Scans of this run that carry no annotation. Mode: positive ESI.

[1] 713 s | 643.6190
59.055:744 88.076:456 125.103:456 131.088:507 133.087:432 147.104:473 175.140:490 177.117:473 235.194:456 266.180:423 284.269:1000 284.277:439 299.913:456 309.292:642 326.683:524 334.210:642 349.264:439 388.378:524 417.249:558 453.758:456 466.932:642 483.360:710 519.278:558 603.390:879 605.195:406 608.443:558

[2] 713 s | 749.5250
177.113:20 217.094:14 382.299:27 438.402:18 476.279:14 496.839:16 508.379:14 546.328:15 590.405:16 597.825:15 620.365:14 624.306:16 670.908:16 678.937:15 709.347:15 710.431:69 710.946:23 715.963:39 716.486:78 719.178:18 735.771:18 745.434:15 747.461:26 749.536:1000

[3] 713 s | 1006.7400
101.062:1000 117.098:84 175.139:172 176.130:74 217.141:194 217.149:184 233.171:88 275.171:75 275.188:253 276.189:112 333.230:218 407.301:77 419.192:175 525.580:81 697.516:151 712.345:109 734.724:105 737.550:172 762.805:95 797.466:91 856.940:77 876.255:109 892.498:105 896.507:84 972.637:228 973.445:77 996.490:116 998.608:95

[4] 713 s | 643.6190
146.987:273 150.095:240 177.121:463 231.063:372 233.175:388 238.151:487 256.235:355 283.266:1000 284.261:677 284.281:240 285.271:339 286.271:463 301.078:355 312.301:669 336.343:339 336.356:612 388.305:578 411.043:339 487.067:388 490.386:537 492.818:248 503.372:306 528.251:256 559.128:496 569.378:454 592.373:802 618.005:289 631.456:240

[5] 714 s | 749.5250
99.078:293 131.105:366 133.085:305 168.146:463 178.127:305 205.033:390 216.113:305 229.806:317 292.216:281 357.118:354 386.966:354 407.496:293 415.254:366 422.255:342 443.117:329 520.254:403 527.300:317 557.311:281 585.453:451 610.510:317 635.785:403 644.498:342 661.412:293 670.870:305 710.400:378 715.460:1000 715.943:317 718.431:537

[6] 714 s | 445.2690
80.954:304 109.101:118 112.117:124 117.092:383 121.074:118 121.105:203 147.058:184 147.069:1000 177.133:141 192.027:146 207.032:287 221.082:118 222.096:169 227.144:197 228.174:118 229.923:197 233.190:129 265.157:135 291.207:152 298.226:163 301.197:146 341.010:580 341.029:557 342.029:231 347.113:225 386.387:135 405.248:227 417.376:186

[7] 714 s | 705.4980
117.051:95 117.096:106 147.105:120 175.100:191 175.133:88 225.084:127 252.976:88 377.228:149 511.502:113 515.282:244 520.192:248 520.296:95 556.291:248 561.318:173 563.334:88 563.395:95 563.516:85 564.512:1000 565.499:138 615.363:88 647.286:92 649.440:184 671.446:318 671.935:244 688.370:88 693.386:103

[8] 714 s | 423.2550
117.076:696 165.038:393 165.050:357 165.170:643 166.028:554 166.052:500 169.053:518 176.142:732 193.194:393 207.008:357 212.089:393 225.067:339 244.147:702 244.156:536 255.109:625 282.727:518 295.215:375 324.156:643 362.216:589 365.107:536 383.160:375 383.199:893 383.217:339 383.242:969 383.276:357 383.293:339 406.181:339 423.257:1000

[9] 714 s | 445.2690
73.051:592 83.051:139 83.083:165 109.104:128 123.088:203 137.133:128 147.073:256 148.069:198 149.042:133 167.034:133 173.141:214 207.035:203 208.055:160 210.138:128 226.936:133 233.125:155 251.066:235 292.198:133 325.986:315 341.014:729 341.031:1000 342.014:172 343.012:139 371.300:278 381.251:171 404.254:133 405.225:219 406.302:128

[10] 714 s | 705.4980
99.082:413 171.086:714 215.127:526 267.212:413 313.136:376 330.258:351 383.803:363 437.062:413 560.900:326 564.510:1000 564.537:451 589.319:539 592.366:601 598.440:451 620.303:852 631.361:401 647.250:351 650.057:513 665.158:326 671.935:576 672.473:839 673.072:363 677.946:413 688.954:363 689.653:451

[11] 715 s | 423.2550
69.069:289 80.950:530 103.099:361 105.074:277 121.102:265 125.100:361 141.133:422 142.072:699 149.093:253 159.121:410 176.164:530 200.205:361 219.027:313 219.111:398 263.140:253 278.257:566 297.233:374 305.214:289 306.255:771 342.188:675 343.234:265 347.277:253 355.188:277 383.153:325 383.216:1000 405.354:289 405.716:518 423.255:342

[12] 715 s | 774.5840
89.055:39 89.064:43 133.087:188 134.087:34 155.190:31 161.118:32 177.111:149 211.254:43 221.134:89 221.158:51 222.143:61 299.294:90 299.311:43 300.302:55 309.194:136 343.323:63 449.398:32 460.304:39 469.199:42 491.318:60 530.339:31 548.706:35 731.822:53 757.558:129 757.585:198 758.565:70 758.604:51 774.594:1000

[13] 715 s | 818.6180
133.086:724 157.109:288 159.146:218 173.087:176 177.108:561 177.120:436 300.298:206 324.218:241 343.318:465 405.358:370 427.252:306 545.344:188 576.956:229 609.318:194 614.349:171 704.136:300 704.782:212 708.630:188 712.202:176 736.328:253 770.388:194 773.988:224 801.589:1000 801.616:341 801.663:476 802.609:847 802.646:276 804.498:282

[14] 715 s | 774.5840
89.063:303 125.134:48 133.087:363 161.112:52 177.113:441 221.136:143 222.144:55 229.163:63 265.157:55 299.292:91 299.302:58 299.318:78 300.299:54 321.220:95 343.319:133 343.331:81 344.319:54 447.298:68 459.280:56 547.335:90 661.049:51 676.317:54 747.811:64 757.572:138 757.598:85 758.545:50 758.581:168 774.596:1000

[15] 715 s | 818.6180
87.082:63 89.064:117 133.087:94 177.117:106 219.122:56 261.171:52 446.000:85 496.313:74 529.332:63 543.094:58 557.305:61 598.634:72 622.737:103 635.446:54 651.386:58 669.397:58 670.396:70 704.447:81 708.443:67 735.524:74 763.403:56 778.243:54 800.940:54 801.423:54 801.584:92 801.617:308 802.608:146 818.622:1000

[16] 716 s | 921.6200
73.025:6 179.120:7 221.138:7 247.156:10 247.198:10 353.227:10 452.161:7 552.559:7 575.233:7 611.295:7 634.301:9 634.538:8 639.008:7 647.385:10 661.650:7 664.314:7 684.763:10 702.742:7 820.738:7 836.504:7 862.971:8 878.583:13 881.404:8 889.984:13 904.552:9 905.280:11 912.534:9 921.613:1000

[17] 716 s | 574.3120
157.105:1000 274.143:588 295.130:549 305.227:627 367.201:549 369.036:588 447.084:549 452.289:549 467.310:804 475.468:588 510.432:686 514.408:608 515.399:941 516.273:725

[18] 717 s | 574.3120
129.084:513 147.112:539 168.118:782 221.039:449 237.158:564 294.901:1000 318.050:423 347.075:359 403.312:811 411.037:551 415.269:590 440.183:385 448.244:397 458.401:410 466.386:346 476.199:436 492.189:462 496.425:526 511.318:526 514.420:654 517.289:359 519.848:513 543.722:397

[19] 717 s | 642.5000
71.084:105 89.060:436 89.066:318 111.117:87 117.089:77 133.087:1000 177.107:111 177.116:269 221.141:84 239.247:57 255.275:166 299.286:99 299.298:138 300.310:77 343.321:182 344.331:120 371.223:80 415.245:75 415.262:111 416.257:64 501.378:977 502.376:218 502.400:121 503.391:109 625.469:71 625.496:190 626.510:75 642.496:267

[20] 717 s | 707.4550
59.048:205 163.087:616 171.146:232 185.055:232 259.151:214 261.267:232 277.222:661 365.128:223 386.163:250 399.216:268 407.025:223 485.386:259 488.321:232 518.979:1000 566.513:339 604.219:214 645.346:268 662.422:223 678.450:402 678.957:803 679.374:250 690.442:304 691.391:295

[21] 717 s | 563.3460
65.039:79 112.113:86 202.160:89 208.140:89 211.208:86 220.023:92 257.260:76 267.284:79 276.817:105 280.181:83 311.300:79 329.247:79 341.184:102 366.680:159 405.245:92 441.815:324 459.828:79 482.216:108 521.371:118 523.340:121 527.383:108 533.376:181 541.864:175 563.349:1000

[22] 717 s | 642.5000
71.086:56 89.060:406 111.114:74 131.076:69 133.086:1000 134.087:63 134.096:63 165.107:58 175.097:59 177.113:456 211.241:65 221.143:147 255.269:76 283.257:62 299.291:124 299.302:138 327.202:102 415.254:148 416.261:66 496.277:56 501.374:823 502.368:265 502.390:72 503.384:112 537.445:110 572.269:67 625.493:501 626.500:105

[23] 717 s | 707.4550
159.135:13 203.034:16 205.153:48 230.151:30 283.054:16 331.216:12 364.184:12 413.421:13 425.293:25 449.850:12 452.709:24 467.287:21 474.312:15 477.091:12 489.315:12 545.329:13 565.514:12 592.042:12 606.389:13 623.151:17 651.285:13 671.435:18 679.354:13 689.452:17 690.433:12 695.226:12 699.911:27 707.465:1000

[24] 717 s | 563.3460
81.071:336 83.033:244 157.092:908 191.181:353 203.190:403 219.012:244 224.104:210 231.133:420 233.233:219 271.121:277 309.282:563 326.193:252 337.189:210 339.294:294 367.197:336 379.295:202 405.235:210 441.808:1000 483.198:202 494.541:202 501.425:328 507.285:563 523.308:210 545.325:269 547.266:261 561.691:294

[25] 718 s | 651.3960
101.058:78 117.089:103 120.079:89 120.087:159 165.100:98 249.880:86 267.094:106 284.188:158 305.164:86 309.276:1000 333.200:109 395.159:95 427.232:86 461.401:80 463.300:294 463.315:188 483.371:279 505.350:147 505.377:83 506.357:187 525.290:106 580.162:115 592.890:103 602.039:92 610.371:103 616.081:172 633.403:141 640.024:118

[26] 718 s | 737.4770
118.086:11 168.114:11 177.167:10 186.121:11 296.186:10 353.216:16 374.209:11 413.290:13 421.158:11 429.385:12 483.798:12 525.302:11 546.444:12 552.342:14 562.846:13 587.735:11 623.357:11 659.417:12 692.422:17 702.432:11 718.790:10 719.132:17 720.724:11 737.487:1000

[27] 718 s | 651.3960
87.052:114 116.083:73 132.993:60 133.087:119 146.020:60 147.095:69 171.113:53 177.122:57 253.219:53 309.277:1000 309.290:553 319.275:60 322.076:51 340.161:53 405.880:67 417.993:60 447.295:108 463.311:55 463.332:73 503.382:99 505.342:78 505.369:149 506.354:73 577.389:59 578.381:55 627.061:67 632.072:59 637.105:87

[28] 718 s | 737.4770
85.066:27 133.095:34 136.065:52 161.131:47 237.162:56 258.017:41 262.156:38 337.191:36 395.269:36 417.249:38 454.114:34 475.511:33 511.845:48 607.050:37 616.835:33 645.191:29 649.929:29 653.341:38 691.337:36 696.399:29 709.118:47 718.392:30 718.786:108 723.907:29 726.783:30 737.467:1000

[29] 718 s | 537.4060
80.064:239 81.032:178 83.090:196 85.100:166 89.060:387 90.119:166 97.103:178 125.134:153 133.086:1000 133.096:589 153.124:160 239.150:160 261.112:233 267.269:160 298.352:288 352.230:411 367.177:160 382.252:196 385.220:172 413.811:270 414.793:307 415.123:301 415.801:160 447.309:252 492.119:178 493.430:190 497.372:454 502.386:356

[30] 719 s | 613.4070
60.054:840 99.081:505 103.085:357 115.074:270 117.089:1000 117.100:374 121.065:270 146.113:296 157.014:296 175.130:426 199.104:304 215.061:252 233.178:583 277.213:391 521.314:244 524.263:339 577.412:235

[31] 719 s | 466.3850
59.049:67 85.104:133 89.063:408 90.064:99 133.086:79 155.175:141 159.026:56 177.117:99 207.071:61 207.119:77 239.146:144 261.186:59 287.275:56 305.187:72 329.209:61 345.193:72 357.111:56 360.290:59 361.313:64 367.191:1000 368.187:91 385.184:88 386.346:56 388.188:59 409.203:61 425.300:67 426.351:59 431.292:67

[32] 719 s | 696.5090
177.113:70 186.064:25 222.139:28 239.141:29 259.165:23 265.173:26 275.137:36 309.279:1000 309.302:28 310.280:188 330.215:33 335.298:29 367.201:26 461.245:24 472.382:27 480.321:23 525.863:26 545.373:22 583.056:28 595.248:42 617.549:25 667.466:24 670.925:24 679.276:22 679.481:22 679.511:30 680.395:31 691.060:37

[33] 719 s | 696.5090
133.089:245 164.118:139 168.111:52 173.111:56 179.123:89 187.125:64 259.174:73 299.176:97 309.280:1000 310.284:326 313.198:87 385.165:56 407.249:64 521.290:64 551.029:54 561.344:79 579.361:58 581.345:52 582.380:52 597.191:50 600.482:66 654.107:66 655.327:50 678.622:58 679.493:110 680.514:83 681.722:118 682.601:50

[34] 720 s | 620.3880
158.103:158 175.127:200 235.056:182 237.131:188 256.949:388 261.188:188 275.010:351 277.172:461 295.233:200 339.189:315 358.313:188 369.186:170 383.372:164 402.842:176 412.249:164 419.218:194 434.371:279 461.143:267 511.293:200 537.151:230 539.364:315 574.020:273 579.364:176 583.904:345 584.394:436 584.553:182 591.372:1000

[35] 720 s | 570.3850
72.091:194 85.104:224 89.058:424 117.095:241 133.092:1000 157.130:400 175.131:271 251.045:253 258.108:177 278.900:159 295.152:277 326.262:182 345.087:294 367.189:341 371.231:253 425.289:229 427.808:206 490.467:159 491.288:188 533.373:188 544.847:194 548.676:177

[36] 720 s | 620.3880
101.066:818 115.076:509 123.081:473 128.069:564 129.094:509 133.076:455 176.099:564 275.050:745 276.127:527 280.080:473 311.028:727 324.158:473 347.200:545 348.151:891 348.330:618 352.228:473 367.186:673 367.212:782 379.289:491 408.448:509 453.267:745 456.513:1000 534.082:800 581.475:509 582.360:654 583.891:691 603.449:782

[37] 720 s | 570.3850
89.056:582 117.091:418 129.069:493 133.087:791 135.082:388 157.116:507 175.135:403 210.139:448 242.137:463 242.179:477 263.236:448 285.270:493 308.257:746 329.182:448 340.368:1000 351.158:895 353.239:731 361.338:507 367.197:955 422.975:701 423.368:403 507.441:418 519.817:448 535.358:597 541.339:403 548.016:537 548.040:982 554.083:403

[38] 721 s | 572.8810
57.038:362 117.096:534 137.100:338 176.143:450 215.163:488 215.178:1000 229.072:800 291.156:312 311.249:375 369.207:325 371.234:700 387.243:462 398.296:312 421.286:350 487.330:437 490.944:512 533.347:437 550.416:350 553.350:400 556.367:325

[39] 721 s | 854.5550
117.095:36 221.149:40 255.154:22 274.178:24 367.189:60 433.369:26 443.145:45 448.207:27 485.274:26 506.391:28 517.163:37 558.232:33 571.478:33 595.078:36 626.119:23 658.336:26 729.677:30 735.261:43 748.049:30 769.373:27 790.075:24 799.258:22 804.916:28 812.548:22 816.686:31 836.360:34 838.564:33 854.554:1000

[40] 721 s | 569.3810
115.078:898 117.096:843 131.051:494 137.106:554 159.123:578 233.176:542 264.110:916 293.236:434 319.146:374 325.208:398 360.386:325 367.266:434 368.194:723 371.232:1000 385.183:350 401.356:482 449.294:362 457.308:446 468.775:325 471.350:422 482.414:325 526.343:362 542.653:337 557.108:699

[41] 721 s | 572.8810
57.031:461 115.073:374 117.091:1000 117.098:232 154.089:356 157.118:702 157.126:410 231.073:287 259.140:287 270.987:417 323.139:261 415.765:252 429.295:235 465.864:304 492.199:235 505.329:243 507.322:269 556.350:635

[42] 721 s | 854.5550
118.082:28 131.111:74 153.105:37 175.141:25 365.059:26 382.789:28 407.351:28 430.248:47 431.219:27 442.788:26 448.287:62 543.421:28 582.428:26 603.372:51 607.753:113 643.304:31 655.778:31 688.320:26 726.243:31 741.112:46 778.324:61 785.235:40 801.735:50 805.455:52 810.604:37 826.463:30 844.980:27 854.555:1000

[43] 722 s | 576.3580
137.056:437 149.130:453 152.121:437 275.163:453 351.731:641 361.223:797 379.021:437 453.781:562 465.285:750 488.468:906 492.118:500 503.305:484 513.372:750 515.018:984 537.172:422 558.353:500 558.382:719 564.859:656 572.258:1000

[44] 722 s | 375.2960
81.071:712 83.083:404 95.088:385 113.047:481 114.063:558 125.105:443 129.075:443 130.162:500 135.115:404 138.125:462 159.122:423 161.040:481 175.147:385 176.066:385 190.079:385 195.074:577 201.090:596 207.159:519 215.088:423 247.243:443 255.253:539 263.068:596 263.183:462 277.166:1000 309.180:462 316.135:577 331.095:404 357.260:423

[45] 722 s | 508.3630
99.116:213 107.087:241 134.099:278 149.137:324 164.921:361 169.043:294 171.099:352 181.059:204 182.128:620 202.097:231 257.311:204 271.213:389 282.829:268 284.261:268 284.317:213 285.250:296 292.274:204 367.195:1000 383.164:435 385.143:231 423.127:250 426.224:342 427.228:379 439.152:268 440.801:250 465.369:259 467.300:250 491.419:222

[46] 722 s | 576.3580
83.084:361 117.101:446 133.083:1000 139.150:663 144.072:508 166.099:927 214.137:398 271.145:675 355.654:458 369.196:398 375.203:385 383.907:843 384.176:361 440.295:602 442.282:458 455.939:398 485.297:374 487.317:398 494.550:735 516.689:578 517.434:398 526.276:349 541.422:361 554.512:542 573.386:422

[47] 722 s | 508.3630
83.091:721 87.048:512 133.100:488 139.109:605 145.097:605 157.168:884 162.998:488 169.046:651 169.054:651 190.095:651 207.184:814 265.099:628 277.211:535 278.192:558 278.259:884 337.273:512 345.231:674 383.169:535 385.829:628 401.998:488 419.113:535 424.160:488 427.237:605 436.320:558 462.074:1000 468.207:837 468.344:488 490.368:558

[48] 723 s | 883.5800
73.030:20 84.088:16 106.068:11 189.152:14 203.136:18 203.168:16 217.116:11 259.205:17 370.163:42 375.154:13 384.169:14 461.495:14 524.376:11 539.428:14 596.726:20 634.471:19 650.088:19 673.812:11 768.792:12 769.346:11 799.351:11 818.855:11 844.310:12 849.553:39 855.581:22 866.557:14 875.060:11 883.577:1000

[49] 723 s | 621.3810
117.093:1000 154.927:242 189.117:242 202.878:253 205.145:293 209.125:263 251.030:263 262.176:293 267.158:263 279.184:293 315.109:273 332.217:343 336.197:525 340.170:253 367.191:394 475.338:273 491.890:404 522.388:273 538.599:283 576.892:465 577.434:364 580.129:313 585.379:253 585.898:253 588.691:414 592.719:616 603.357:414 603.608:828

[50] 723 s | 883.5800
227.204:34 266.181:32 328.133:34 349.231:31 383.167:39 419.324:34 496.329:34 522.467:48 541.800:29 553.101:29 564.263:35 569.133:32 632.221:32 655.320:41 671.697:39 672.923:32 715.941:38 729.356:38 736.259:32 746.662:55 768.162:36 768.193:84 837.462:34 839.975:34 849.518:29 850.054:91 862.809:29 883.592:1000

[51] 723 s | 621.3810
101.056:639 133.058:476 142.162:607 152.107:410 175.141:1000 211.100:492 269.032:443 277.062:459 294.143:426 353.152:639 360.953:443 367.183:639 416.262:459 419.292:459 420.298:459 443.313:541 454.259:541 499.990:476 517.981:672 521.271:590 563.405:410 581.192:426 584.870:410 585.387:476 599.877:541 608.368:623 617.894:607

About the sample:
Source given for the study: cover crops
Preparation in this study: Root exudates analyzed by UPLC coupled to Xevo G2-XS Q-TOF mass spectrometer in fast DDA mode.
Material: root exudate
Title: CoverCrop RootExudates LCMS/MS DDA
